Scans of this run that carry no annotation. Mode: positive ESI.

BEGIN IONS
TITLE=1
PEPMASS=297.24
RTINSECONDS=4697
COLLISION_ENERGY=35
123.0240 2
138.9036 2
162.8770 2
183.1901 4
193.1849 2
196.9580 3
209.0720 2
211.0347 3
217.9170 2
239.1572 12
242.9948 3
261.3170 2
279.2598 100
END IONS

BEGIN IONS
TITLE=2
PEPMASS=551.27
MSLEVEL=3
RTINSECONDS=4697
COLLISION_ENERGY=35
176.9689 60
193.0163 38
225.0433 34
251.1163 90
252.9255 64
255.0937 60
269.0889 73
308.8727 58
313.3951 26
357.0399 23
359.4899 47
384.9600 39
445.1146 42
447.2339 100
END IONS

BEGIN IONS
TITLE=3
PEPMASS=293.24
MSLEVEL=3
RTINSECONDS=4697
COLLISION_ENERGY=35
109.0721 16
118.9119 16
123.1453 15
140.9871 13
151.3190 25
167.0264 13
183.2158 28
187.2144 33
209.2247 66
217.1862 20
238.5254 22
247.2804 42
255.3163 24
275.2867 100
END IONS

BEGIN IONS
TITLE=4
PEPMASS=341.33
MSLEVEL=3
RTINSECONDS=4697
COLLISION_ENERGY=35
82.8677 31
121.1055 28
131.0047 44
135.1688 19
165.1490 21
173.2287 27
177.3303 34
189.0105 17
216.8262 36
233.1738 100
241.2267 19
244.8282 16
251.3147 62
323.3962 47
END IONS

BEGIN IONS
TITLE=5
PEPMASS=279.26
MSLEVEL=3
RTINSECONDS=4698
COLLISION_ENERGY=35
106.7777 37
117.1006 20
149.0048 13
151.0707 22
155.1072 22
168.9555 24
179.1679 17
203.1793 31
221.3045 34
233.2609 12
237.3162 32
243.4026 12
251.0115 14
261.3513 100
END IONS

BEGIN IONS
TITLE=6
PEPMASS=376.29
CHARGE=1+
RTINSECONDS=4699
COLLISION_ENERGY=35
147.0023 9
196.8185 8
212.7932 9
225.2757 6
243.1021 9
257.0155 8
313.2664 22
318.2098 6
334.6895 20
340.3698 17
341.3211 100
358.1750 42
359.0740 71
367.4035 32
END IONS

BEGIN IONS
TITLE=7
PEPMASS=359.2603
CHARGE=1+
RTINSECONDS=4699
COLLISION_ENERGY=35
185.0522 3
247.2955 3
253.1510 2
256.2327 4
265.1964 8
269.1560 3
274.0012 3
292.1229 2
309.2737 3
315.3399 4
323.2428 4
341.3552 100
END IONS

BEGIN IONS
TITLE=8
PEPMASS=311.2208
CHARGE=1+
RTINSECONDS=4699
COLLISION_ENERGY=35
137.0886 3
168.9925 3
196.8992 5
211.0730 4
213.0949 5
225.1497 3
227.0761 2
246.8632 2
253.0787 6
269.1706 2
275.2245 14
293.1889 100
END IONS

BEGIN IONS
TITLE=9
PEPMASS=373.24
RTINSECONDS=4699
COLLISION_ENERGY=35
161.1103 7
163.0607 9
170.9671 4
204.9213 4
215.0862 3
243.1066 9
265.0059 15
279.2694 40
281.2954 14
299.3264 6
311.9527 9
319.0398 8
337.4139 11
355.2509 100
END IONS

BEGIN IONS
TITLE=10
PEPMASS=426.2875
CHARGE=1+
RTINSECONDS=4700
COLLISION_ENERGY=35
178.0090 9
226.1882 9
232.2773 10
279.1572 12
298.1650 12
332.1466 7
345.3689 17
362.0137 7
365.0979 14
376.7962 11
385.3104 14
390.0567 10
408.1610 100
408.7693 9
END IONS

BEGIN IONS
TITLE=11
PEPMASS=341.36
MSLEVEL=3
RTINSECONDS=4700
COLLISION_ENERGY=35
104.6400 10
121.0804 39
141.0173 10
149.0374 8
159.1753 16
173.0160 8
205.2081 22
226.9258 27
232.9987 32
263.1039 11
263.8894 38
296.8684 9
305.1086 12
323.3054 100
END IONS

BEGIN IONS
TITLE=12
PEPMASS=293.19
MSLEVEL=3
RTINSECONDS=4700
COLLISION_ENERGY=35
123.0742 15
137.1590 11
152.8745 15
165.2077 8
167.0228 9
172.9592 8
189.1312 7
193.0272 8
205.1059 11
209.2601 7
211.0707 15
235.1198 32
251.1877 49
275.1824 100
END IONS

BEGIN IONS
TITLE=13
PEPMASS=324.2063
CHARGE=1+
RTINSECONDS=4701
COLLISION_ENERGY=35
212.1934 5
268.2180 100
END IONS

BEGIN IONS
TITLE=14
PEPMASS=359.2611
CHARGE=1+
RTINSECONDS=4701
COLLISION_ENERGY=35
132.8688 3
134.9380 6
217.2261 2
247.2985 6
251.2250 29
265.3329 16
310.2055 3
321.3437 2
323.1685 6
328.0121 4
340.3515 6
341.3847 100
342.2599 2
END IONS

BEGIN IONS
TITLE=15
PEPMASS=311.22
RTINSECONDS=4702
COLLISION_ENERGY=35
120.9976 2
127.0070 3
163.0894 7
181.0971 2
183.1372 4
197.1054 9
205.1732 3
211.1546 3
266.9635 5
269.0242 2
275.0611 18
293.2410 100
END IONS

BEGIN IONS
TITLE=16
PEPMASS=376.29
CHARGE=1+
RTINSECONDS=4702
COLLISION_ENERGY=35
135.0101 13
148.0166 13
198.8914 11
224.2328 23
243.1914 34
247.1939 24
299.3570 16
313.1440 11
326.3069 14
340.3955 17
341.3562 100
344.9652 17
358.4300 75
359.2193 46
END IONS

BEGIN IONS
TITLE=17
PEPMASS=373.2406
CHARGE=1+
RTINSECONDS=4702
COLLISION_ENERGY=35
104.9065 7
168.9677 8
197.1398 7
215.0542 8
265.1509 7
279.3323 36
281.1906 11
299.1733 7
313.2775 8
328.9099 10
337.3408 12
355.1443 100
355.8900 7
364.0448 9
END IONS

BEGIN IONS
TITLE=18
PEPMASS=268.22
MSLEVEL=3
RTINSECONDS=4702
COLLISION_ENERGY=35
212.1879 100
252.1727 9
END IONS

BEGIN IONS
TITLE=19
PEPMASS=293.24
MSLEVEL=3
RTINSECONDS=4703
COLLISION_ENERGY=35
122.8952 8
133.2006 10
135.2708 6
137.1439 10
138.4888 7
177.1509 11
195.2904 6
199.2017 10
210.7543 10
219.0554 18
235.2719 20
250.9897 14
256.9858 8
275.2485 100
END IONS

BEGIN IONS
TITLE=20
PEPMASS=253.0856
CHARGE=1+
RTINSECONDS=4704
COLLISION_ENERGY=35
137.0509 7
151.1575 100
158.8408 11
166.9148 6
182.8699 7
193.0737 7
195.0627 8
207.0874 6
208.2253 8
210.9861 6
217.0850 20
225.1603 61
235.0973 20
238.9895 11
END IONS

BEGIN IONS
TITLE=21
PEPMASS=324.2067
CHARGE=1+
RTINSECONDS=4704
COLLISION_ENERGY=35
212.0822 2
268.1335 100
END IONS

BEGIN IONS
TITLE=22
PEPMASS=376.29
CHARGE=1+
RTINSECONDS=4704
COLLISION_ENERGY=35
154.9478 7
177.1950 12
259.1330 6
267.2244 11
285.9001 11
327.0464 43
331.1572 7
333.2175 19
341.2277 100
345.1922 10
352.8050 7
358.3453 35
359.1778 80
367.1922 9
END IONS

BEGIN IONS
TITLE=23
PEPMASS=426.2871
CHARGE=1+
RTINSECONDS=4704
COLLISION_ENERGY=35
163.1958 4
245.0690 10
332.3273 14
357.2399 3
366.2297 14
368.2505 19
380.1671 20
385.0947 3
391.6727 5
399.1717 9
401.0739 6
408.1764 100
409.2531 25
END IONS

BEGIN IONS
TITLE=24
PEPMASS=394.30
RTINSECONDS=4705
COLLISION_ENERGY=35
133.0800 20
155.9277 27
243.1594 18
283.0523 50
312.0399 45
323.2357 23
329.8196 16
341.1614 47
341.8567 30
345.1724 34
353.2648 56
370.6637 32
376.4476 100
377.3729 81
END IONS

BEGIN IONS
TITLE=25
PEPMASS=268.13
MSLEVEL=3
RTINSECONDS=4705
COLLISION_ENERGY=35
212.1358 100
252.2212 6
END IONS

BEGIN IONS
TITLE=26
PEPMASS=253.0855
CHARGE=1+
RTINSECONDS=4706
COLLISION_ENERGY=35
100.0399 11
150.9956 100
155.1616 13
169.2056 15
185.2293 9
186.1103 8
194.1056 9
204.9168 8
207.1786 10
211.0432 11
217.2489 25
235.2025 60
238.0607 13
239.1891 15
END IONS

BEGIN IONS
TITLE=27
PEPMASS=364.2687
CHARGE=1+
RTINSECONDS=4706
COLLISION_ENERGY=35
118.9258 15
179.0293 21
183.1857 21
203.1162 37
211.2218 16
232.0997 28
258.0755 24
279.7125 32
305.2244 100
306.1076 14
306.9824 16
328.8878 25
346.0925 42
347.2382 75
END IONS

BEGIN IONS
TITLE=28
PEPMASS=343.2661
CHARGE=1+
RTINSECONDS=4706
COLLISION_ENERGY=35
325.3553 100
END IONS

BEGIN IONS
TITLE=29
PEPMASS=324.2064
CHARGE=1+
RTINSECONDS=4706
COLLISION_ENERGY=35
212.1209 2
268.1546 100
END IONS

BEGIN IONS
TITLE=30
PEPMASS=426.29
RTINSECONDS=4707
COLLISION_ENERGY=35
263.0591 17
281.0934 28
359.2185 6
373.0711 18
380.3090 6
382.1142 10
384.2071 10
385.2400 7
390.4686 17
391.3020 12
395.9674 22
408.1590 100
409.2412 31
416.7936 7
END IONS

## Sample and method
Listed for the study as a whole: food metagenome, blank sample
Mass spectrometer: LTQ-FT (Thermo Fisher Scientific)
Sample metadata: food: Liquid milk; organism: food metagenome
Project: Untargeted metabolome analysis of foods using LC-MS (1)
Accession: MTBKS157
